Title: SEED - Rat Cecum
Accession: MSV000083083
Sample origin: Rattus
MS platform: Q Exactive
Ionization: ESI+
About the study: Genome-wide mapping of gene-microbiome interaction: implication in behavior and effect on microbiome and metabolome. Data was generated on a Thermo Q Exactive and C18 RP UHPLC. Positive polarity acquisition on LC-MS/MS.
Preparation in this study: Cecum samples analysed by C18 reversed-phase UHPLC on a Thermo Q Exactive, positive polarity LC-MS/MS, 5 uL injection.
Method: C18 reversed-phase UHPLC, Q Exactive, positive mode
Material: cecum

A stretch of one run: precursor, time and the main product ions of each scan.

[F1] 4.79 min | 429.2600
67.9714 5
74.9285 5
75.0266 11
163.9866 5
389.2007 8
407.2101 29
417.8611 6
425.2216 61
429.2583 100

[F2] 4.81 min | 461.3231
63.0753 5
75.0265 82
77.9323 5
92.0528 8
199.1489 10
209.1327 9
317.2253 7
335.2374 29
444.2920 8
461.3243 100

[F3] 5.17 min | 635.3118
147.9531 5
224.0598 21
331.1329 9
349.1438 100
350.1481 7
367.1533 21
453.9991 6
456.2139 10
510.2292 10
559.3567 5

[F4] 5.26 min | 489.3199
91.9132 6
109.1008 7
197.8929 6
314.3153 6
489.3181 100

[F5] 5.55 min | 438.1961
159.1169 1
303.1201 2
304.1222 1
438.1963 100

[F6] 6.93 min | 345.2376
60.0448 24
73.8796 6
91.9127 5
266.2852 8
284.2951 6
326.3043 21
327.3086 7
345.2377 100

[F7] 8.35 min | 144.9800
62.9295 19
103.9555 13
121.9661 100
144.9821 3

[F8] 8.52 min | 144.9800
62.9294 19
103.9554 13
121.9660 100
144.9820 3

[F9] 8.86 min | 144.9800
62.9294 18
103.9555 13
121.9661 100
144.9821 4

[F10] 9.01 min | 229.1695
191.2039 6
229.1695 100

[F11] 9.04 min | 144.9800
62.9294 20
103.9555 14
121.9660 100
144.9820 3

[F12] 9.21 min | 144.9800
62.9294 22
103.9554 13
121.9660 100
144.9821 4

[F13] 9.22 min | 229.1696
228.1745 11
228.2316 7
229.1451 7
229.1693 100

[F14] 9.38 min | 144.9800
62.9294 20
103.9554 12
121.9660 100
144.9820 4

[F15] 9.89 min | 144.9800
62.9294 23
103.9556 15
121.9660 100
144.9823 5

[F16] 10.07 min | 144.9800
62.9294 19
103.9554 11
121.9660 100

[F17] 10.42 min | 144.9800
62.9294 20
103.9554 13
121.9660 100

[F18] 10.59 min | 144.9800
62.9294 17
103.9554 11
121.9660 100
144.9819 4

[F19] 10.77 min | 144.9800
62.9294 19
103.9554 12
121.9660 100
144.9820 4

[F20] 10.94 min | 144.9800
62.9294 17
103.9554 13
121.9661 100
144.9821 4

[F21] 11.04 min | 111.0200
50.9510 18
70.0654 100
91.8651 22

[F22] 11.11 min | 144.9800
62.9295 18
103.9556 12
121.9661 100

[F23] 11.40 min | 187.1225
83.9226 3
88.0217 6
125.9106 4
140.1629 4
187.1225 100

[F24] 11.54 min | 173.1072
96.9293 2
173.1069 100

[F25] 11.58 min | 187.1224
150.9811 3
187.1224 100

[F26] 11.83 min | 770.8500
90.9766 48
158.9641 64
217.9221 5
224.2758 6
226.9512 100
231.8445 5
547.9188 6

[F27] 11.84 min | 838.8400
64.9332 5
90.9764 51
158.9637 62
222.7469 8
226.9518 100
749.1974 7
